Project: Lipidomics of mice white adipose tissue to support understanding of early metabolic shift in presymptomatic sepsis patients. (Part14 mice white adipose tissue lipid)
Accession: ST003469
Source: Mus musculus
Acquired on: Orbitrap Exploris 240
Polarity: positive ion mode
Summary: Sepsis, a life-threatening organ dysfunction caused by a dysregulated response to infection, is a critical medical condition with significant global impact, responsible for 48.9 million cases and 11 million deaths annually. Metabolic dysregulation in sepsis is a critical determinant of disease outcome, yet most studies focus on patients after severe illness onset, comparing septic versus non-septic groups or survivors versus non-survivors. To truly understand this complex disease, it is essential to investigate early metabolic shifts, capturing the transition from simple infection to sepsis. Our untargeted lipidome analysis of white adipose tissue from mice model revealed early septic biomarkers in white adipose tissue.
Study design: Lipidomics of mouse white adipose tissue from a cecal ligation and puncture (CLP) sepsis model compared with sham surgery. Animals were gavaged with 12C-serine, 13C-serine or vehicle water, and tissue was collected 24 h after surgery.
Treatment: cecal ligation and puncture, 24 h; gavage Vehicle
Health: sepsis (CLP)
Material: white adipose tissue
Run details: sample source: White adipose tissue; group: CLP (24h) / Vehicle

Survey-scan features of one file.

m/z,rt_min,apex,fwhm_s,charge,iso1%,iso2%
643.490,6.99,1.7e6,8,1,52,-
666.567,6.99,1.6e6,7,-,-,-
766.535,6.99,1.3e6,9,-,-,-
694.598,7.00,2.4e6,8,1,49,-
421.404,7.00,1.8e6,8,1,34,-
425.399,7.00,1.7e6,9,1,24,-
239.237,7.00,1.2e6,7,-,-,-
747.516,7.00,7.6e5,12,-,-,-
439.415,7.02,1.6e6,8,1,34,-
662.537,7.03,4.6e6,6,1,50,-
592.494,7.03,1.2e6,8,-,-,-
456.441,7.03,1.2e6,7,1,36,-
461.397,7.03,9.8e5,8,-,-,-
661.522,7.03,7.3e5,14,-,-,-
836.545,7.04,6.9e6,9,1,60,-
654.565,7.05,1.2e6,10,-,-,-
714.507,7.06,7.0e6,7,1,39,12
740.559,7.06,6.6e6,16,1,60,-
858.599,7.06,3.7e6,7,1,52,21
729.590,7.06,1.8e6,7,1,48,-
634.481,7.06,1.8e6,12,-,-,-
698.535,7.07,2.0e6,6,1,50,-
372.311,7.07,1.4e6,8,-,-,-
674.535,7.07,1.1e6,6,-,-,-
749.532,7.07,7.7e5,7,-,-,-
755.035,7.09,1.7e6,8,-,-,-
1120.304,7.09,1.4e6,7,-,-,-
618.509,7.09,1.1e6,5,1,39,-
1446.056,7.09,8.3e5,3,1,82,-
386.256,7.09,7.4e5,8,-,-,-
680.549,7.10,1.0e6,9,-,-,-
646.479,7.11,4.5e6,9,-,-,-
766.574,7.11,4.1e6,12,1,46,-
1404.043,7.11,3.5e6,7,1,82,-
1486.082,7.11,2.8e6,5,-,-,-
528.499,7.11,1.4e6,7,-,-,-
786.024,7.11,1.2e6,7,-,-,-
1485.101,7.11,9.5e5,4,-,-,-
751.530,7.12,3.9e6,7,2,95,-
1454.054,7.12,2.4e6,7,1,92,-
733.445,7.12,2.2e6,8,-,-,-
1378.027,7.12,1.6e6,5,1,53,-
1143.304,7.12,1.5e6,8,-,-,-
1109.318,7.13,2.6e6,7,2,169,-
1117.301,7.13,2.2e6,7,2,150,-
1475.090,7.13,2.0e6,7,2,195,-
816.503,7.13,1.9e6,9,1,60,-
1151.792,7.13,1.7e6,5,-,-,-
891.531,7.13,1.2e6,8,-,-,-
1159.785,7.13,1.1e6,7,-,-,-
1483.575,7.13,9.1e5,5,2,138,-
553.504,7.13,7.3e5,5,-,-,-
1487.085,7.14,2.3e6,7,1,48,-
1120.813,7.14,2.0e6,7,-,-,-
647.483,7.14,2.0e6,8,-,-,-
385.754,7.14,1.6e6,8,-,-,-
805.646,7.14,1.2e6,10,-,-,-
552.500,7.14,1.0e6,6,-,-,-
711.518,7.14,8.7e5,7,-,-,-
1125.792,7.14,8.3e5,6,2,119,-
733.470,7.15,6.7e6,8,1,22,-
733.488,7.15,5.8e6,7,-,-,-
771.515,7.15,4.3e6,10,1,45,-
743.540,7.15,3.4e6,7,2,98,-
1182.278,7.15,1.6e6,6,-,-,-
1143.802,7.16,1.6e6,8,2,121,-
534.488,7.16,1.4e6,8,-,-,-
625.523,7.18,7.7e5,5,-,-,-
610.505,7.19,2.8e6,5,1,50,-
772.290,7.19,1.4e6,5,1,78,-
760.198,7.19,1.2e6,6,-,-,-
510.488,7.19,1.2e6,7,-,-,-
603.400,7.19,1.2e6,6,-,-,-
587.429,7.21,2.2e6,5,1,39,-
652.553,7.21,2.0e6,7,1,51,-
624.520,7.21,1.1e6,7,-,-,-
564.535,7.21,8.5e5,5,-,-,-
627.536,7.22,6.4e6,7,1,41,-
508.472,7.22,4.0e6,7,1,38,-
582.508,7.22,2.6e6,6,1,32,-
339.290,7.22,2.6e6,6,-,-,-
778.573,7.22,1.7e6,8,1,58,-
846.603,7.22,1.6e6,8,-,-,-
421.404,7.22,1.5e6,6,1,42,-
492.478,7.22,1.3e6,5,-,-,-
910.554,7.22,8.5e5,7,-,-,-
925.514,7.22,7.9e5,3,-,-,-
587.466,7.22,7.8e5,5,-,-,-
565.484,7.22,7.1e5,6,-,-,-
425.399,7.23,1.1e6,8,-,-,-
851.249,7.23,1.0e6,11,-,-,-
536.504,7.23,9.8e5,7,-,-,-
932.621,7.23,8.3e5,7,-,-,-
491.447,7.23,7.5e5,7,-,-,-
477.431,7.24,1.0e6,7,-,-,-
612.521,7.24,9.0e5,8,-,-,-
768.546,7.24,8.1e5,6,-,-,-
740.522,7.25,3.0e6,12,1,36,-
909.545,7.25,1.5e6,8,-,-,-
847.608,7.25,7.0e5,7,-,-,-
447.420,7.26,9.0e5,14,-,-,-
694.598,7.26,8.6e5,5,-,-,-
742.574,7.27,4.4e6,33,1,55,-
410.762,7.27,1.6e6,6,-,-,-
456.441,7.27,1.2e6,11,-,-,-
859.602,7.27,1.1e6,8,-,-,-
554.513,7.27,8.8e5,5,-,-,-
931.611,7.27,8.8e5,9,-,-,-
820.525,7.28,5.2e6,7,1,50,27
790.575,7.28,4.3e6,8,1,51,-
801.544,7.28,1.8e6,5,2,58,-
866.524,7.28,1.0e6,9,-,-,-
786.505,7.28,8.5e5,6,-,-,-
780.590,7.29,2.7e6,11,-,-,-
439.415,7.29,2.3e6,13,-,-,-
203.086,7.30,2.9e6,22,-,-,-
1454.058,7.30,2.5e6,7,1,75,52
930.607,7.30,1.7e6,7,-,-,-
793.555,7.30,1.2e6,8,2,70,-
674.536,7.30,1.1e6,8,1,66,-
692.583,7.30,7.9e5,14,-,-,-
782.062,7.31,1.1e6,7,-,-,-
1172.841,7.31,9.6e5,4,2,107,-
777.542,7.33,9.8e5,7,-,-,-
1180.822,7.33,8.7e5,5,-,-,-
837.546,7.33,8.1e5,5,-,-,-
759.501,7.34,2.5e6,9,-,-,-
522.488,7.34,1.6e6,9,1,49,-
440.418,7.34,1.2e6,7,-,-,-
1160.337,7.34,8.0e5,3,2,149,-
411.263,7.34,7.8e5,6,-,-,-
699.540,7.34,7.0e5,4,-,-,-
796.525,7.35,5.2e6,9,1,50,24
1430.059,7.35,2.5e6,7,1,132,50
789.541,7.35,1.3e6,8,2,82,-
398.762,7.35,1.3e6,7,-,-,-
540.498,7.35,1.1e6,8,-,-,-
1168.823,7.35,9.4e5,4,-,-,-
674.503,7.36,2.9e6,11,1,23,-
634.481,7.36,2.9e6,9,1,49,-
748.528,7.36,2.9e6,13,-,-,-
778.046,7.36,1.4e6,7,-,-,-
831.657,7.36,8.1e5,7,-,-,-
1148.335,7.36,7.6e5,6,2,148,-
1480.075,7.37,1.4e6,7,1,95,-
698.538,7.37,1.4e6,5,-,-,-
655.491,7.37,1.1e6,5,-,-,-
917.543,7.37,9.7e5,5,-,-,-
660.525,7.37,7.4e5,12,-,-,-
1182.824,7.37,7.0e5,7,-,-,-
711.516,7.38,1.8e6,11,-,-,-
848.541,7.38,9.1e5,20,-,-,-
1490.117,7.39,2.2e6,11,1,90,46
769.557,7.39,1.2e6,9,2,110,-
781.054,7.39,7.5e5,7,-,-,-
707.600,7.40,1.9e6,11,-,-,-
710.512,7.41,3.5e6,11,-,-,-
451.415,7.41,7.7e5,11,-,-,-
638.536,7.42,4.1e6,7,1,33,13
603.402,7.42,2.6e6,8,1,43,18
624.520,7.42,2.1e6,8,1,44,-
620.489,7.42,9.3e5,9,1,42,-
771.515,7.42,9.3e5,8,-,-,-
847.543,7.42,7.2e5,15,-,-,-
587.428,7.44,3.6e6,7,1,42,-
610.506,7.44,3.1e6,8,1,41,-
732.468,7.44,1.2e6,11,-,-,-
483.441,7.44,1.2e6,6,1,32,-
813.621,7.44,8.3e5,4,-,-,-
598.505,7.44,7.9e5,8,-,-,-
680.480,7.44,7.4e5,6,-,-,-
749.533,7.45,2.2e6,11,1,60,-
586.438,7.45,8.7e5,7,-,-,-
812.607,7.45,8.7e5,9,-,-,-
755.539,7.46,3.0e6,9,-,-,-
678.602,7.46,9.0e5,14,1,70,-
652.515,7.46,7.0e5,7,1,64,-
729.563,7.47,3.5e6,12,-,-,-
754.575,7.47,3.3e6,9,1,48,-
831.570,7.47,2.5e6,12,-,-,-
577.519,7.47,1.5e6,8,1,41,-
690.543,7.47,1.4e6,9,-,-,-
732.640,7.47,1.4e6,5,1,50,-
659.526,7.47,1.0e6,8,-,-,-
808.685,7.47,8.9e5,5,-,-,-
851.252,7.48,1.1e6,13,-,-,-
911.293,7.48,7.8e5,7,-,-,-
536.504,7.50,1.6e6,7,1,38,-
816.263,7.50,1.5e6,7,1,76,-
894.276,7.50,1.1e6,7,1,90,70
820.584,7.51,6.3e6,8,1,52,18
830.567,7.51,4.7e6,12,-,-,-
908.294,7.51,2.4e6,6,1,77,68
880.262,7.51,2.2e6,7,1,81,71
817.194,7.51,1.9e6,7,1,80,70
846.540,7.51,1.3e6,12,-,-,-
558.486,7.51,8.5e5,7,1,31,-
702.505,7.51,8.2e5,9,-,-,-
691.546,7.51,7.8e5,9,-,-,-
700.577,7.52,1.8e6,7,1,52,-
